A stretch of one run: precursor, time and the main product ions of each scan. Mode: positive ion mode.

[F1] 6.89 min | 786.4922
# mass/charge	norm. int.
277.179	1.000
184.075	0.476
613.444	0.428
137.060	0.258
278.184	0.246
645.463	0.195
249.188	0.157
614.449	0.155
231.178	0.140
337.277	0.120
751.617	0.112
295.194	0.110
320.224	0.109
646.486	0.087
203.179	0.073
321.224	0.072
163.161	0.063
331.270	0.059

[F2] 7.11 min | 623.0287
# mass/charge	norm. int.
623.030	1.000
621.271	0.327
540.002	0.275
565.372	0.106
545.255	0.093
561.250	0.086
558.021	0.083
475.990	0.077
566.360	0.075
477.989	0.067
531.349	0.064
563.259	0.058
478.997	0.055
541.010	0.054
533.255	0.053
250.914	0.048
109.106	0.041
473.313	0.041

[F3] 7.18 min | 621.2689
# mass/charge	norm. int.
561.589	1.000
593.634	0.550
562.593	0.452
533.578	0.307
594.640	0.172
540.332	0.154
534.582	0.111
475.504	0.085
474.493	0.079
563.602	0.076
558.355	0.074
589.605	0.071
394.214	0.052
478.279	0.052
447.496	0.051
446.484	0.048
487.507	0.046
529.547	0.046

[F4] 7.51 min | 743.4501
# mass/charge	norm. int.
277.182	1.000
137.060	0.583
613.446	0.271
278.182	0.137
249.185	0.136
614.449	0.122
231.178	0.119
337.278	0.102
232.182	0.072
111.043	0.064
575.504	0.054
138.067	0.053
203.182	0.052
213.164	0.051
112.997	0.047
161.104	0.044
149.100	0.043
221.193	0.041

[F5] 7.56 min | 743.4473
# mass/charge	norm. int.
277.182	1.000
137.061	0.452
613.451	0.427
249.186	0.291
278.183	0.274
231.174	0.223
575.501	0.141
91.051	0.132
121.105	0.125
614.450	0.120
175.113	0.112
111.040	0.091
203.180	0.089
338.279	0.083
629.547	0.077
133.102	0.070
632.568	0.066
250.186	0.064

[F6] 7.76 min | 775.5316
# mass/charge	norm. int.
335.259	1.000
603.538	0.377
184.076	0.300
336.260	0.249
604.543	0.216
95.086	0.191
337.274	0.183
261.222	0.177
121.102	0.151
147.117	0.147
107.085	0.141
93.070	0.125
317.243	0.124
145.102	0.117
243.212	0.116
614.478	0.114
133.099	0.111
613.478	0.105

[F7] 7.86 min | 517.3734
# mass/charge	norm. int.
361.192	1.000
417.255	0.674
305.136	0.328
473.316	0.299
474.322	0.201
362.202	0.157
124.088	0.156
249.067	0.140
418.250	0.094
130.159	0.058
515.361	0.054
125.074	0.051
306.135	0.050
455.350	0.050
489.354	0.049
363.204	0.040

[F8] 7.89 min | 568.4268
# mass/charge	norm. int.
119.086	1.000
145.103	0.956
157.102	0.758
209.134	0.688
105.070	0.688
338.262	0.654
133.101	0.581
159.117	0.551
183.117	0.532
197.134	0.501
143.086	0.490
211.148	0.465
185.133	0.439
131.086	0.428
195.117	0.416
107.085	0.411
430.323	0.368
223.149	0.364

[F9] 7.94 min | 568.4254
# mass/charge	norm. int.
119.087	1.000
145.102	0.778
133.101	0.695
157.102	0.682
476.369	0.604
209.135	0.590
197.134	0.575
159.116	0.559
105.069	0.487
143.085	0.475
171.119	0.458
223.148	0.456
183.118	0.445
211.148	0.396
323.236	0.390
131.086	0.375
107.086	0.356
195.121	0.320

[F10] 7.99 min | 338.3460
# mass/charge	norm. int.
338.344	1.000
321.317	0.568
303.306	0.487
95.085	0.390
100.075	0.320
121.102	0.308
296.329	0.292
111.084	0.274
107.086	0.273
97.096	0.271
135.118	0.261
114.093	0.239
93.069	0.230
109.101	0.219
125.097	0.165
304.307	0.133
320.333	0.120
322.320	0.118

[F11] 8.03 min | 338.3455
# mass/charge	norm. int.
338.343	1.000
303.306	0.753
321.316	0.562
107.085	0.415
135.118	0.279
296.327	0.277
97.100	0.273
95.084	0.245
100.075	0.242
93.069	0.227
114.092	0.226
111.084	0.219
121.102	0.204
109.102	0.177
304.308	0.170
125.097	0.165
251.239	0.122
149.132	0.111

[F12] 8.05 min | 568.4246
# mass/charge	norm. int.
145.101	1.000
119.086	0.791
157.101	0.618
197.133	0.616
338.260	0.576
209.133	0.560
105.070	0.521
211.148	0.512
133.100	0.442
159.116	0.416
143.086	0.398
171.116	0.377
183.119	0.371
131.086	0.369
185.132	0.351
195.118	0.345
121.102	0.344
169.101	0.335

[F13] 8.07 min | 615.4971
# mass/charge	norm. int.
615.491	1.000
337.274	0.536
597.489	0.510
335.259	0.500
523.455	0.250
598.491	0.198
109.101	0.193
339.288	0.191
261.224	0.187
95.087	0.161
243.220	0.142
338.271	0.127
135.118	0.123
541.468	0.117
264.244	0.115
119.087	0.108
545.405	0.107
311.243	0.105

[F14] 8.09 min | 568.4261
# mass/charge	norm. int.
119.087	1.000
145.103	0.979
211.150	0.706
105.069	0.704
157.103	0.637
209.135	0.592
338.259	0.529
159.118	0.459
169.102	0.436
183.119	0.417
133.099	0.404
131.086	0.403
197.136	0.400
195.119	0.369
323.240	0.351
117.069	0.346
430.324	0.343
143.086	0.330

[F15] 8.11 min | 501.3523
# mass/charge	norm. int.
501.353	1.000
375.290	0.679
376.298	0.169
307.102	0.056

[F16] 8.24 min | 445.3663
# mass/charge	norm. int.
139.076	1.000
417.373	0.600
307.304	0.397
107.085	0.335
165.088	0.322
151.073	0.235
123.081	0.176
428.383	0.170
95.084	0.162
418.373	0.140
121.103	0.136
137.126	0.136
149.129	0.130
179.071	0.124
97.095	0.119
308.304	0.113
289.286	0.105
133.104	0.102

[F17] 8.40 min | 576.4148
# mass/charge	norm. int.
363.172	1.000
419.235	0.508
307.114	0.316
364.175	0.259
475.294	0.174
251.051	0.161
420.238	0.158
308.113	0.069
476.299	0.055

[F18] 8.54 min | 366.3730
# mass/charge	norm. int.
331.342	1.000
366.372	0.875
310.312	0.634
349.339	0.598
321.926	0.438
331.930	0.428
285.900	0.366
261.292	0.312
121.096	0.259
111.098	0.232
128.111	0.232

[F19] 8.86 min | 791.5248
# mass/charge	norm. int.
791.526	1.000
789.548	0.222
535.277	0.135
505.307	0.126
511.285	0.121
788.573	0.115
787.553	0.114
165.088	0.068
533.305	0.068
419.250	0.065
536.303	0.058
787.845	0.056
617.511	0.049

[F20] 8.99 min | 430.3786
# mass/charge	norm. int.
165.092	1.000
430.378	0.696
177.093	0.217
137.095	0.200
164.083	0.132
136.090	0.110
166.103	0.078
149.097	0.076
205.129	0.068
219.129	0.067
191.131	0.064
135.080	0.062
121.058	0.057
107.085	0.055
159.085	0.054
163.108	0.050
175.098	0.045
275.215	0.044

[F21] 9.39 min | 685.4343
# mass/charge	norm. int.
685.438	1.000
497.270	0.022

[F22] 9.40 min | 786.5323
# mass/charge	norm. int.
124.087	1.000
495.264	0.581
551.327	0.560
123.093	0.448
496.267	0.336
552.333	0.256
607.396	0.249
439.206	0.242
122.095	0.142
125.088	0.119
383.144	0.096
440.207	0.093
608.391	0.089
553.342	0.052
497.271	0.047
128.112	0.041
663.449	0.041

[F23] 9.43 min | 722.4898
# mass/charge	norm. int.
495.268	1.000
551.330	0.771
496.268	0.581
607.389	0.416
552.331	0.347
685.441	0.346
439.203	0.326
608.390	0.213
383.145	0.204
440.210	0.153
553.332	0.144
497.267	0.109
663.458	0.109
384.154	0.066
664.472	0.065
686.449	0.047

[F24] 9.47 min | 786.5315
# mass/charge	norm. int.
124.038	1.000
495.065	0.459
551.115	0.240
125.032	0.161
123.046	0.149
607.138	0.146
608.156	0.134
151.018	0.115
439.012	0.115
552.105	0.113
497.079	0.082
182.122	0.077
496.066	0.075
553.101	0.065
183.022	0.043

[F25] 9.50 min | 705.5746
# mass/charge	norm. int.
101.010	1.000
494.969	0.134
102.065	0.105
691.079	0.095
102.012	0.078
597.113	0.069
550.986	0.067
575.162	0.063
545.754	0.055
438.957	0.049
428.838	0.043

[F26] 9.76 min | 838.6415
# mass/charge	norm. int.
838.637	1.000
500.321	0.029
677.600	0.021
730.241	0.020
124.088	0.018
827.380	0.018
659.593	0.016
603.538	0.014
658.568	0.014
676.573	0.012

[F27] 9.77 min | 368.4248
# mass/charge	norm. int.
368.420	1.000
324.331	0.140
321.924	0.119
343.905	0.082
341.910	0.062
331.923	0.047
323.912	0.045

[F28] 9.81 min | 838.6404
# mass/charge	norm. int.
838.629	1.000
124.086	0.038
501.311	0.036
820.442	0.033
500.327	0.033
604.529	0.033
125.077	0.024
658.557	0.024
222.051	0.022
603.519	0.020

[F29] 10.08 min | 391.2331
# mass/charge	norm. int.
177.091	1.000
207.103	0.183
389.255	0.106
283.153	0.065
178.087	0.064
253.147	0.064
329.202	0.046

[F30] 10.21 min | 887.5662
# mass/charge	norm. int.
887.568	1.000
827.541	0.113
575.260	0.091
828.547	0.082
459.211	0.069
515.242	0.063
547.256	0.055
593.273	0.052
533.251	0.042
534.258	0.039
576.270	0.039
460.222	0.032
517.248	0.030
829.558	0.030
487.245	0.029
516.268	0.029
855.546	0.029
461.233	0.027

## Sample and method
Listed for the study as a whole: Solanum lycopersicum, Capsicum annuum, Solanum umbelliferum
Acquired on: micrOTOF-Q II
Extract: ethyl acetate:methanol:water 2:2:1
Material: stem
Data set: 3D Nightshades MTQ
